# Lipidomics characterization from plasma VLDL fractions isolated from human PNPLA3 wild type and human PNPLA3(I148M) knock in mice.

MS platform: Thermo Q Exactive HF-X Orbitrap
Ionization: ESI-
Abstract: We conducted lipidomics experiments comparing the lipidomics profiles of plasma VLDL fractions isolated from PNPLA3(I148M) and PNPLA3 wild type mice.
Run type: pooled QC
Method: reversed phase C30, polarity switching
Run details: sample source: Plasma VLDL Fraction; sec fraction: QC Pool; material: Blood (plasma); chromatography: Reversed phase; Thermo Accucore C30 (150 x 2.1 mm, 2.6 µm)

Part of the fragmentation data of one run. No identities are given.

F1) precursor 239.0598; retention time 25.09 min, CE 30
69.0334 601
91.0210 94
93.0166 754
101.0417 65
127.0211 216
157.8246 54
191.0722 557
195.1385 81
219.0676 141
223.0279 999

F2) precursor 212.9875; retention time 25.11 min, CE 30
68.9946 155
69.9827 82
78.9178 219
80.9158 250
97.9216 82
112.9846 960
118.9231 436
128.0091 999
168.9888 684
176.9483 160

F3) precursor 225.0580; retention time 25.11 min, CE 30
53.9280 142
80.9157 286
93.1108 145
101.0415 139
129.0367 790
133.9871 166
162.1747 181
178.9447 277
186.2156 172
208.9758 999

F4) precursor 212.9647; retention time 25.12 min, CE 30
68.9947 170
78.9178 163
80.9158 172
110.9215 51
112.9845 999
114.9874 42
118.9232 231
128.0092 714
168.9886 354
176.9486 109

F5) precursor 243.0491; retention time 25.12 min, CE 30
613.7092 729
772.4901 850
2287.9988 999
3541.4387 823
4011.7510 899
5314.8071 992

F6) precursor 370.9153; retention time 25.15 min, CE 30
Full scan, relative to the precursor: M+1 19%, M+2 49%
54.0061 107
112.9845 999
151.0536 101
214.0146 508
223.0288 110
230.2701 103
231.8236 111
237.1929 122
238.9115 244
345.2998 118

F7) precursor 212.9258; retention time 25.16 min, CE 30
68.9947 131
80.9157 50
112.9846 999
118.9232 124
128.0092 625
156.9416 43
166.9928 42
168.9887 288
176.9486 372
180.8588 50

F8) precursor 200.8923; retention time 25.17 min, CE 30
70.9848 36
99.9249 36
125.9357 37
127.0394 31
139.1119 37
158.8925 92
176.0901 37
183.1027 44
190.0841 36
200.8925 999

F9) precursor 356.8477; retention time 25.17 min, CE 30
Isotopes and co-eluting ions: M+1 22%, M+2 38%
50.0317 71
83.1057 62
84.9896 89
112.9845 215
116.9275 999
121.0286 76
155.0424 63
169.1279 72
206.7774 65
211.2042 71

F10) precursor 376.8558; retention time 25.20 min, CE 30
58.0429 100
118.9233 127
120.1255 119
122.8383 110
155.0746 111
374.8598 536
376.8560 999

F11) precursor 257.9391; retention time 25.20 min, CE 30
83.8036 33
84.0965 30
85.1613 37
120.5180 40
214.6723 162
239.9105 42
257.9389 999

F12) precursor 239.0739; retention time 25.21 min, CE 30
61.9872 367
69.0335 119
93.0166 153
191.0724 64
213.0755 129
218.9051 999
219.9046 64
220.9009 101
223.0280 383
239.0742 454

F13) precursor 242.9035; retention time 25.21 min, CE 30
52.0047 118
61.9873 855
114.0480 114
140.9998 119
195.8761 121
205.1838 143
222.8981 427
225.0077 351
242.9033 999

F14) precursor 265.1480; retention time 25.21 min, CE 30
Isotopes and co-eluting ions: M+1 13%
96.9591 150
122.9223 70
132.8783 85
144.9251 83
148.8367 78
193.9678 74
212.8532 362
212.8655 168
218.9955 122
265.1482 999

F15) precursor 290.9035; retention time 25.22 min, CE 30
68.9945 169
112.9845 999
132.0587 88
136.8781 67
141.9030 74
236.9158 541

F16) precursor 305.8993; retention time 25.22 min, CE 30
61.9872 999
86.8684 107
91.1172 105
137.1708 108
225.0260 123
227.1138 104
237.8391 114
298.1333 111

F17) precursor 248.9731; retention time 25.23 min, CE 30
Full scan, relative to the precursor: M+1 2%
248.9011 7
248.9425 6
248.9731 999
248.9973 6
249.0034 9

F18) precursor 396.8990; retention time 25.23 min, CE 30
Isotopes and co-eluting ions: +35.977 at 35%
66.9432 224
100.9326 267
115.9198 409
158.9742 251
213.1855 371
213.1977 999
260.8742 272
312.0099 236
327.7311 201
370.0123 220

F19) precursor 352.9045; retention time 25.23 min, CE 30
54.9739 46
79.0719 46
112.9847 272
114.9332 56
116.9275 999
135.8232 47
151.0089 45
164.9646 44
284.1889 51
289.1134 43

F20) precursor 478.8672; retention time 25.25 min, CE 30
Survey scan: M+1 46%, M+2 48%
58.0184 130
115.9198 248
212.2113 999
237.7358 131

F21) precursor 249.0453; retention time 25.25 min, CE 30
248.9426 6
248.9731 999
248.9972 6
249.0033 7
249.0485 6

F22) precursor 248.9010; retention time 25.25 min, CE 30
248.9007 6
248.9424 9
248.9731 999
248.9970 8
249.0032 5

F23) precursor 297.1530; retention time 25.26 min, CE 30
61.9873 62
240.9078 41
276.8765 999
277.8763 101
297.1531 332

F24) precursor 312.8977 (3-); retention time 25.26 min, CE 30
91.0210 274
153.0628 85
210.8312 999
210.8480 126
274.8813 227
292.8920 300
294.8879 110
302.5968 250
320.3365 86
547.5604 102

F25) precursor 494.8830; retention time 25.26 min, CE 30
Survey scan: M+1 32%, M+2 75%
88.0126 580
100.9000 567
116.9275 999
178.1289 573
244.3014 599
261.1068 605

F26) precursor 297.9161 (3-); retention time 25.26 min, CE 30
79.7589 143
177.4318 138
179.8478 135
214.5461 287
214.5580 578
277.8760 999
278.8720 311
302.5959 210
367.5191 157
386.2773 166

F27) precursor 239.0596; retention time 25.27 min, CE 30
61.9872 222
93.0165 60
218.9051 999
219.9046 40
220.9012 105
223.0280 258

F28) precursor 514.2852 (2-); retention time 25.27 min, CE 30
116.9277 111
210.6113 122
214.5476 241
214.5597 229
302.5934 103
325.9358 102
359.0140 103
514.2850 999
684.8939 95
940.2902 94

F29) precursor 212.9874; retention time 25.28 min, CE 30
68.9947 144
78.9178 47
112.9846 999
114.9352 83
118.9231 92
128.0092 549
156.9422 78
168.9886 239
176.9487 510
180.8584 100

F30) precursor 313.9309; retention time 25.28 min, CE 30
61.9872 999
64.0951 252
102.1095 223
106.0565 198
129.8620 216
149.1549 198
294.8894 245

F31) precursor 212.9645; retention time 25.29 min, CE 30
68.9946 168
80.9158 54
112.9846 999
118.9232 63
128.0092 549
156.9425 54
168.9886 264
176.9487 514
180.8587 90

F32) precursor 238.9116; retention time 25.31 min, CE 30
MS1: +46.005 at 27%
61.9872 22
69.0334 19
93.0166 20
211.2708 15
218.9051 326
220.9010 26
223.0279 77
238.9115 999

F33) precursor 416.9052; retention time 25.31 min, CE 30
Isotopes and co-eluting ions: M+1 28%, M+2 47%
100.9327 546
111.9364 45
112.9318 44
115.9197 977
116.9276 266
118.9232 52
158.9748 999
197.8463 46
212.1596 48
238.9109 60

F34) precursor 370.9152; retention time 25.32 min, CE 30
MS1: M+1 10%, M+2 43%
68.9947 97
79.0374 61
81.0181 70
95.0879 66
112.9845 999
238.9120 200
256.9224 70
276.0713 66
286.1085 77
314.0913 61

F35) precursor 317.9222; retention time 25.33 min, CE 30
61.9873 999
236.9158 227

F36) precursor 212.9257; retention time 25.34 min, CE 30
68.9947 154
112.9846 999
114.9354 72
118.9232 98
128.0092 665
156.9423 43
166.9930 45
168.9887 206
176.9486 450
180.8587 92

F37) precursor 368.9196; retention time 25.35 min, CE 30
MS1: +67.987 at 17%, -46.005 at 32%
68.9946 95
112.9846 999
118.8664 86
149.9977 88
351.0971 96

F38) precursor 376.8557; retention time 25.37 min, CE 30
60.0615 130
64.8824 127
139.0223 135
213.0375 810
245.2368 132
313.1313 151
362.2938 138
374.8600 572
376.8559 999

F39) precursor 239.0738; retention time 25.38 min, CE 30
61.9873 472
69.0335 76
93.0166 87
191.0722 78
195.1384 69
213.9435 114
218.9052 999
220.9011 92
223.0279 409
239.0752 319

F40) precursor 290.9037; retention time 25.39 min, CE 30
68.9947 136
101.0743 59
112.9846 999
155.0976 67
169.1666 61
205.0830 68
235.7864 61
236.9158 577

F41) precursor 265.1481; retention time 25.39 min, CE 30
61.9532 79
74.0740 96
74.1022 90
87.1102 91
96.9590 106
265.1483 999

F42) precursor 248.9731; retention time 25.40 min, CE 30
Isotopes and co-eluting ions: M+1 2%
248.9006 6
248.9423 8
248.9731 999
249.0029 6

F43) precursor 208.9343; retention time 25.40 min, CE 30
121.0288 682
149.9937 699
167.0891 508
176.8588 999

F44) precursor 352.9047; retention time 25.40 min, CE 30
68.9947 69
82.9554 52
103.9193 51
112.9846 340
114.9331 52
116.9275 999
296.8826 87
334.8457 68
348.8586 61

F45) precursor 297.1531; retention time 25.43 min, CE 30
62.9097 75
78.9751 82
79.9998 83
80.9948 73
178.1088 79
225.1174 75
276.8770 517
277.8773 70
297.1529 999

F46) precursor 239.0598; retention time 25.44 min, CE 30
61.9873 364
69.0334 117
93.0166 125
178.2259 53
191.0721 64
195.1384 117
213.9350 90
218.9051 999
220.9011 119
223.0282 497

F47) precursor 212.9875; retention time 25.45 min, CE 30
68.9947 123
112.9845 999
114.9353 101
118.9231 148
128.0092 753
156.9423 68
168.9887 260
176.9485 530
180.8588 58

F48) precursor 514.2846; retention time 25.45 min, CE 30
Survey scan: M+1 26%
87.1127 277
107.0061 219
147.1128 254
193.9619 258
397.3528 251
514.2850 999

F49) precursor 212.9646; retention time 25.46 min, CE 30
68.9947 134
108.0693 42
112.9846 999
118.9233 147
128.0091 804
156.9423 43
168.9887 249
174.1862 45
176.9486 438
180.8589 131

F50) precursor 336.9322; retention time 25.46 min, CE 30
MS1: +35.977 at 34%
60.0799 165
100.9326 675
115.9197 947
158.9749 925
178.1787 175
212.1072 162
212.1340 999
212.1505 386

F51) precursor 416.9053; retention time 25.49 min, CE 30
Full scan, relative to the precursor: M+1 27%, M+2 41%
62.9477 181
88.9661 193
100.9324 635
104.9533 189
115.9195 714
121.0190 189
158.9751 999
219.1808 226
315.1816 230

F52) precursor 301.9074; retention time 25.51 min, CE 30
61.9873 999
64.0362 171
100.0345 134
128.0092 306
139.8726 167
143.1639 161
146.8642 147
265.7328 160

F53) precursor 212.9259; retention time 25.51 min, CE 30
68.9948 114
112.9846 999
118.9233 189
128.0092 955
166.9928 50
168.9887 354
169.1574 44
176.9486 390
180.8588 106

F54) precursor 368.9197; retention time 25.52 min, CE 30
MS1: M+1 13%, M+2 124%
68.9176 129
68.9945 139
112.9846 999
125.8849 119
213.1386 465
213.1504 418
232.9229 137
263.1224 129
289.3163 136

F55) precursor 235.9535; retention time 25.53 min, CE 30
55.9959 41
60.0495 45
61.9873 999
74.9165 43
117.8682 43
159.1517 41
213.9983 46
214.0125 170
216.9093 53
234.1451 44

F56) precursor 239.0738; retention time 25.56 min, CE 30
61.9872 720
69.0335 246
93.0165 188
191.0722 166
195.1385 171
213.9173 168
213.9339 261
218.9053 553
223.0281 999
239.0732 644

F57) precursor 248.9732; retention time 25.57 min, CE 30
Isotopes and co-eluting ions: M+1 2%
248.9425 8
248.9731 999
249.0031 5
249.0454 6

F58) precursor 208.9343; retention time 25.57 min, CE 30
121.0285 993
149.9939 999
176.8583 802
207.0900 725

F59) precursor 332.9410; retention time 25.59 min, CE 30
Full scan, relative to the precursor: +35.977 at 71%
98.1099 267
100.9327 798
115.9197 999
136.0922 293
143.9326 313
152.0049 297
158.9745 404
212.1856 855
212.2023 289
235.0379 302

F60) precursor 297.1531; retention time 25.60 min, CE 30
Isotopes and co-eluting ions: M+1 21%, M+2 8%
105.8696 40
108.8912 49
112.9848 65
149.0935 43
161.8188 50
232.9242 79
295.1138 43
297.1529 999

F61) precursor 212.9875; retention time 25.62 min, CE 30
68.9947 82
81.0794 47
112.9845 701
114.9352 52
118.9231 230
128.0092 999
168.9887 292
176.9485 155
180.8587 93

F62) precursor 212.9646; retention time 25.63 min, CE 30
68.9947 78
92.9143 44
112.9846 543
118.9233 231
128.0092 999
168.9886 298
176.9487 159
180.8591 91

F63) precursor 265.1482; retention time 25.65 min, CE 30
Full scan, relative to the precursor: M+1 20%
78.0536 121
84.9994 129
87.0172 113
96.9590 149
265.1476 999

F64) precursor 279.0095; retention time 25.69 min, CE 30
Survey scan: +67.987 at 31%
101.0404 110
118.1144 108
128.0093 999
133.9924 116
213.0394 158
213.0592 152
232.9238 191

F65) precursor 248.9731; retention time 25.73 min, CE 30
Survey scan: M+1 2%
247.8407 5
248.9423 9
248.9731 999
249.0481 6

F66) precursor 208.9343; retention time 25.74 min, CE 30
58.9484 792
66.0113 662
112.9847 870
149.9939 745
167.0653 999

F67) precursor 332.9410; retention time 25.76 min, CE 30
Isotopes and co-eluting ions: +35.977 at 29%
58.8920 279
85.9804 274
98.9988 271
100.9327 483
115.9195 988
158.9747 669
212.1521 261
212.1692 621
212.1872 999
268.1468 271

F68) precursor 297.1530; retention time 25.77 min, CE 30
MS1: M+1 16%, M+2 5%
63.0409 28
83.9692 30
127.8935 35
242.1272 28
297.1528 999

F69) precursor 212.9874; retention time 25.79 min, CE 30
68.9948 70
112.9845 369
118.9232 152
128.0092 999
168.9887 264
176.9488 59

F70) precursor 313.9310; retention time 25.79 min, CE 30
61.9873 999
77.5066 201
103.1402 194
140.5110 191
212.4515 562
212.4551 574
214.5145 360
214.5253 462
232.7016 194
261.4774 197

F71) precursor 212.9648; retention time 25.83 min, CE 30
833.4692 657
1097.7428 646
1101.4243 655
1561.8990 676
1706.8754 717
1862.8094 723
1871.7103 718
2107.4048 708
4141.3848 999
4668.5703 797

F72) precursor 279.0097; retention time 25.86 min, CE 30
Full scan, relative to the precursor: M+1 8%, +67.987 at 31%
51.0473 89
76.8747 102
84.9832 82
128.0092 999
149.9351 91
176.2144 87
197.1497 108
204.0211 83
213.0497 142
232.9244 199

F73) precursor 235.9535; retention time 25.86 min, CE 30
61.9872 999
71.0775 52
90.0183 57
110.8460 56
129.8923 53
178.8494 55
214.0042 173
214.0200 60
215.2716 58
227.0715 60

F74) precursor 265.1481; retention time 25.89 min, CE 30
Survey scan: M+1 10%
59.9247 102
96.9591 157
259.9821 109
265.1477 999

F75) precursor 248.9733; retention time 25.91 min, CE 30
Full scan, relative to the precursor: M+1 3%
248.8999 7
248.9426 8
248.9732 999
249.0031 5

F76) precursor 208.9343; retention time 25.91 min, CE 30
94.9138 912
103.9476 946
121.0286 999
128.0710 777
160.1688 869
172.9573 999

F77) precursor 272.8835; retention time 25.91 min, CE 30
78.0442 85
88.8618 86
108.0338 87
116.9275 999
179.9928 103
213.1600 182
240.8698 169
272.8835 365

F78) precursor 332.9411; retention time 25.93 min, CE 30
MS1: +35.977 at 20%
66.9327 159
100.9324 280
115.9195 337
135.8735 173
158.9749 377
162.2032 191
212.1729 999
212.1874 348
262.1110 196
262.2908 164

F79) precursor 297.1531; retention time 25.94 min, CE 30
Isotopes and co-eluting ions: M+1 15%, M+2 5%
66.0501 46
209.8823 46
217.7560 39
297.1528 999

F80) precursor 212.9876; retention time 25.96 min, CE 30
68.9946 41
112.9845 225
118.9231 104
128.0092 999
168.9889 176

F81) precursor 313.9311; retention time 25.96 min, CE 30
54.3314 170
61.9872 999
84.3771 182
180.2531 219
212.4383 286
212.4565 391
214.5143 387
214.5249 361
293.6305 171
302.6025 259

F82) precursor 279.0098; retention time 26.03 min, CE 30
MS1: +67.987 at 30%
53.9414 78
55.0300 100
66.9449 79
128.0093 999
202.7801 82
213.0356 166
213.0525 118
232.9239 96

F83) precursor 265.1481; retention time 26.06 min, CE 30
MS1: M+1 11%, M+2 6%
51.1492 88
55.7438 89
56.4411 88
58.1584 88
96.9589 124
104.1543 96
213.3190 206
214.5081 196
214.5187 205
265.1477 999

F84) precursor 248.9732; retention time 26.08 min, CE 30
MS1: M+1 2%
248.9425 8
248.9732 999
249.0030 7
249.0459 7

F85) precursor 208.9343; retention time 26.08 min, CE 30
108.1176 496
112.9847 999
120.9598 488
144.8191 631
149.9927 600
163.0093 613
180.9655 718

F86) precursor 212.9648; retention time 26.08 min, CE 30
452.1243 801
461.1791 808
478.5855 801
494.2653 727
601.3001 911
1253.8158 879
1451.3007 918
1472.6349 950
2787.9109 968
2973.2688 999

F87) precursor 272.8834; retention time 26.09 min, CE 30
116.9275 999
132.9791 125
191.2073 137
213.1344 126
213.1587 701
213.1711 129
272.8834 426

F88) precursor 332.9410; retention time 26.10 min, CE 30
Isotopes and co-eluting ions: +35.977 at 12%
83.0755 297
100.9326 512
115.9197 926
158.9755 376
212.1472 376
212.1606 939
212.1782 999
212.1918 379

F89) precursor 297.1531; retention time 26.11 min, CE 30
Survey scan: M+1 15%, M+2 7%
86.9028 28
93.0563 27
109.9002 29
119.0121 26
166.8602 30
297.1529 999

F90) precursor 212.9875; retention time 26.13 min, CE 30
112.9845 244
118.9232 128
128.0092 999
168.9888 241

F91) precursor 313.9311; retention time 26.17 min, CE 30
56.2142 222
61.9873 999
85.1469 239
90.3658 222
118.6348 237
155.3819 238
212.4399 634
214.5123 539
214.5225 368
302.6000 479

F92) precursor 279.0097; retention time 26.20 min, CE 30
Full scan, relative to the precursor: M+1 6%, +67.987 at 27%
73.9989 81
76.0598 92
98.0426 89
118.9232 109
128.0093 999
139.0493 94
213.0241 93
213.0386 388
232.9242 159

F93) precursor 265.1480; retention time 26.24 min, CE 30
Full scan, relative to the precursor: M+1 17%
96.9590 140
127.1329 110
130.9413 90
155.1556 90
211.1584 95
244.7385 98
252.9448 94
265.1477 999

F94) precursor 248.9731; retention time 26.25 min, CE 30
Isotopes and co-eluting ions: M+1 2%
248.9434 6
248.9488 6
248.9731 999
249.0040 7
249.0417 5

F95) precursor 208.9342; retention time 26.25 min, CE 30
68.9254 614
112.9846 999
167.1798 589
203.1195 691

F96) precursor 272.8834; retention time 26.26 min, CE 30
65.8897 103
87.0091 112
100.0066 111
104.0222 121
116.9276 999
187.2236 130
238.8495 105
272.8832 361

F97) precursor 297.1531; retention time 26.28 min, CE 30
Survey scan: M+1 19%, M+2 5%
52.9056 39
90.8706 37
173.0022 37
297.1528 999

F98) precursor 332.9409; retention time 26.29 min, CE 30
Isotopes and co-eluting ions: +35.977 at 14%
62.0641 346
100.9325 569
115.9197 748
127.8893 312
212.1672 999
212.1881 346

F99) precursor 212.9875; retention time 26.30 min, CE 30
112.9846 251
118.9233 124
128.0092 999
166.9928 46
168.9886 245

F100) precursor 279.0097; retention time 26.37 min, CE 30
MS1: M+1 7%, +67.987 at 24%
64.9797 83
128.0092 999
130.8607 70
153.9576 73
164.1027 75
175.1575 78
213.0230 136
213.0375 328
232.9244 146
